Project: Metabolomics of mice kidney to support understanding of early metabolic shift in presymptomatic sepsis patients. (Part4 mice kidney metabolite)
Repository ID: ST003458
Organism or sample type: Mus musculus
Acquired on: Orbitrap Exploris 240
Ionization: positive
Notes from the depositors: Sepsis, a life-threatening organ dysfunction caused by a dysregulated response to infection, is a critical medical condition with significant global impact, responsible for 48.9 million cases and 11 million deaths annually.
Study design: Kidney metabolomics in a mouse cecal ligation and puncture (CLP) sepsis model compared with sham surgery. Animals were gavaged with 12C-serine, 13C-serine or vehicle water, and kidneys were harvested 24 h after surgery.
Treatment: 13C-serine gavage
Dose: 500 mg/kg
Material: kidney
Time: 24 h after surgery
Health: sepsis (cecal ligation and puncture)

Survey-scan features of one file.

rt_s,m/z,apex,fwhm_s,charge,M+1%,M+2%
383,822.848,1.6e6,3,-,-,-
383,387.224,1.5e6,3,-,-,-
383,505.276,1.5e6,3,-,-,-
383,507.267,1.3e6,3,2,61,-
383,536.804,1.2e6,3,2,64,-
383,272.186,1.2e6,3,-,-,-
383,482.741,1.1e6,3,-,-,-
383,287.137,1.1e6,3,-,-,-
383,333.156,1.0e6,3,-,-,-
383,375.224,9.0e5,5,-,-,-
383,424.231,9.0e5,3,2,47,-
383,847.956,8.8e5,3,-,-,-
383,823.181,8.7e5,3,-,-,-
383,373.245,7.7e5,7,-,-,-
383,432.253,6.1e5,3,-,-,-
383,645.350,5.8e5,5,-,-,-
384,475.988,2.6e6,3,2,64,-
384,476.238,2.4e6,3,-,-,-
384,486.779,2.1e6,3,2,54,-
384,950.970,2.0e6,3,2,112,-
384,393.746,1.8e6,3,-,-,-
384,757.382,1.8e6,3,2,78,-
384,628.358,1.4e6,2,3,120,-
384,659.386,1.3e6,3,3,83,-
384,388.185,7.7e5,3,-,-,-
384,537.257,7.5e5,3,-,-,-
384,641.643,6.0e5,3,-,-,-
384,562.320,5.9e5,3,-,-,-
384,476.741,5.4e5,3,-,-,-
384,814.964,5.2e5,3,-,-,-
384,469.759,4.3e5,3,-,-,-
384,532.778,2.7e6,3,-,-,-
384,576.827,2.7e6,3,2,62,-
384,295.129,2.1e6,3,-,-,-
384,384.887,1.8e6,3,3,67,-
384,757.436,1.8e6,3,-,-,-
384,354.200,1.7e6,3,-,-,-
384,642.394,1.4e6,3,-,-,-
384,915.451,1.3e6,3,2,89,-
384,774.859,1.1e6,3,2,91,-
384,756.082,9.3e5,3,-,-,-
384,651.974,7.7e5,3,-,-,-
384,484.722,7.6e5,4,2,62,-
384,652.173,5.1e5,3,-,-,-
384,421.281,4.4e5,5,-,-,-
385,720.639,2.9e6,3,2,118,-
385,620.892,2.8e6,3,-,-,-
385,485.810,2.1e6,3,-,-,-
385,711.873,2.0e6,3,2,78,-
385,620.644,2.0e6,5,2,111,-
385,621.289,1.6e6,3,-,-,-
385,627.321,1.4e6,3,3,132,-
385,490.287,1.2e6,3,-,-,-
385,675.026,1.2e6,3,3,109,-
385,708.060,8.1e5,3,-,-,-
385,827.853,7.5e5,3,-,-,-
385,827.185,6.8e5,3,-,-,-
385,960.516,6.5e5,3,3,148,-
385,506.772,5.2e5,3,-,-,-
386,469.811,2.2e6,3,2,52,-
386,402.233,2.0e6,3,-,-,-
386,701.420,2.0e6,3,-,-,-
386,306.145,1.5e6,3,-,-,-
386,336.192,6.8e5,4,-,-,-
386,591.334,5.6e5,5,-,-,-
386,755.064,4.9e5,3,3,80,-
386,638.987,3.0e6,3,3,101,-
386,105.033,2.5e6,3,-,-,-
386,410.258,2.3e6,3,2,50,-
386,474.260,2.1e6,3,2,63,-
386,505.011,2.0e6,3,-,-,-
386,679.336,1.5e6,3,3,129,-
386,396.740,1.3e6,3,-,-,-
386,494.261,1.0e6,3,-,-,-
386,703.379,9.1e5,3,-,-,-
386,520.255,9.1e5,3,-,-,-
386,525.971,8.8e5,4,3,105,-
386,703.128,8.7e5,4,-,-,-
386,686.643,8.5e5,3,-,-,-
386,564.343,8.2e5,4,-,-,-
386,584.347,7.3e5,3,-,-,-
386,687.646,6.5e5,3,-,-,-
386,396.187,6.5e5,3,-,-,-
386,425.715,6.4e5,3,-,-,-
386,487.780,5.9e5,4,-,-,-
386,690.652,5.8e5,3,-,-,-
386,401.142,4.8e5,3,-,-,-
387,657.633,3.2e6,3,3,111,-
387,780.946,2.7e6,3,2,75,-
387,778.938,2.6e6,3,2,91,-
387,474.511,2.5e6,3,-,-,-
387,213.160,2.3e6,5,-,-,-
387,794.907,2.2e6,3,-,-,-
387,615.309,2.0e6,2,3,95,-
387,324.189,1.8e6,5,-,-,-
387,519.628,1.5e6,3,3,92,-
387,180.065,1.4e6,3,-,-,-
387,555.362,1.4e6,3,-,-,-
387,74.706,1.3e6,3,-,-,-
387,74.669,1.3e6,3,-,-,-
387,530.273,1.2e6,3,3,136,-
387,613.330,1.2e6,4,2,66,-
387,689.982,1.1e6,3,-,-,-
387,798.078,1.0e6,3,-,-,-
387,947.513,1.0e6,3,2,90,-
387,686.390,8.6e5,3,-,-,-
387,85.327,8.6e5,3,-,-,-
387,360.201,8.5e5,5,-,-,-
387,198.112,7.8e5,3,-,-,-
387,653.865,7.2e5,3,2,89,-
387,531.803,6.2e5,6,-,-,-
388,216.123,3.4e6,3,-,-,-
388,202.107,3.1e6,3,-,-,-
388,619.980,2.8e6,3,3,79,-
388,281.150,2.6e6,3,-,-,-
388,242.139,1.4e6,3,-,-,-
388,724.379,1.3e6,2,-,-,-
388,203.086,1.3e6,4,-,-,-
388,559.327,1.3e6,2,-,-,-
388,272.089,1.1e6,3,-,-,-
388,550.309,1.0e6,3,-,-,-
388,724.633,9.6e5,3,-,-,-
388,583.378,8.6e5,4,2,47,-
388,472.277,8.1e5,4,-,-,-
388,285.192,7.8e5,3,-,-,-
388,775.217,7.0e5,3,-,-,-
388,244.145,5.3e5,3,-,-,-
388,458.588,2.2e6,3,3,91,-
388,596.834,2.0e6,3,2,46,-
388,618.347,1.5e6,3,2,72,-
388,391.238,1.3e6,3,-,-,-
388,760.767,1.3e6,3,3,118,-
388,678.109,1.3e6,3,-,-,-
388,749.038,1.3e6,3,3,137,-
388,467.771,1.2e6,3,-,-,-
388,477.270,9.4e5,3,-,-,-
388,664.301,9.1e5,5,2,83,-
388,316.223,9.1e5,3,-,-,-
388,421.256,5.7e5,5,-,-,-
388,678.612,4.8e5,3,-,-,-
388,750.379,4.7e5,3,-,-,-
389,588.565,3.3e6,3,-,-,-
389,850.431,3.2e6,3,2,111,-
389,259.108,3.2e6,3,-,-,-
389,588.315,3.1e6,3,2,100,-
389,450.761,3.1e6,3,2,44,-
389,346.137,2.6e6,3,-,-,-
389,645.328,2.1e6,2,-,-,-
389,573.817,2.1e6,3,2,58,-
389,508.014,2.1e6,3,-,-,-
389,587.347,2.0e6,5,2,75,-
389,678.359,1.4e6,3,-,-,-
389,658.359,1.3e6,3,2,71,-
389,86.096,1.3e6,3,-,-,-
389,403.255,1.2e6,4,-,-,-
389,249.127,1.1e6,3,-,-,-
389,695.617,1.1e6,3,2,131,-
389,359.229,1.1e6,3,-,-,-
389,695.873,1.0e6,3,-,-,-
389,474.293,9.6e5,3,-,-,-
389,463.824,8.3e5,3,-,-,-
389,371.227,7.9e5,2,-,-,-
389,677.859,7.5e5,3,-,-,-
389,804.830,7.3e5,3,-,-,-
389,384.722,4.4e5,3,-,-,-
390,595.664,3.2e6,3,3,108,-
390,334.179,2.6e6,3,-,-,-
390,507.763,2.1e6,3,2,54,-
390,298.116,1.8e6,3,-,-,-
390,430.262,1.5e6,2,-,-,-
390,649.869,1.2e6,3,2,65,-
390,892.994,1.1e6,3,2,98,-
390,624.986,1.0e6,3,-,-,-
390,356.162,9.7e5,3,-,-,-
390,536.801,9.2e5,2,-,-,-
390,705.693,7.4e5,3,-,-,-
390,637.354,7.0e5,5,3,59,-
390,117.070,6.3e5,3,-,-,-
390,842.093,5.7e5,3,-,-,-
390,841.426,5.3e5,3,-,-,-
390,778.383,5.1e5,3,-,-,-
390,569.377,2.7e6,3,-,-,-
390,420.006,2.0e6,3,2,52,-
390,420.256,1.8e6,3,-,-,-
390,373.281,1.8e6,3,-,-,-
390,285.124,1.0e6,4,-,-,-
390,502.295,8.8e5,3,-,-,-
390,839.505,8.6e5,3,-,-,-
390,604.653,8.4e5,3,-,-,-
390,906.478,5.2e5,3,-,-,-
391,776.103,2.4e6,3,3,127,-
391,227.175,1.9e6,4,-,-,-
391,543.812,1.8e6,3,2,49,-
391,683.854,1.8e6,3,2,75,-
391,584.311,1.4e6,3,2,82,-
391,823.110,1.3e6,3,-,-,-
391,790.909,1.3e6,2,-,-,-
391,694.883,1.0e6,3,2,46,-
391,515.281,8.4e5,4,-,-,-
391,781.151,8.2e5,3,3,132,-
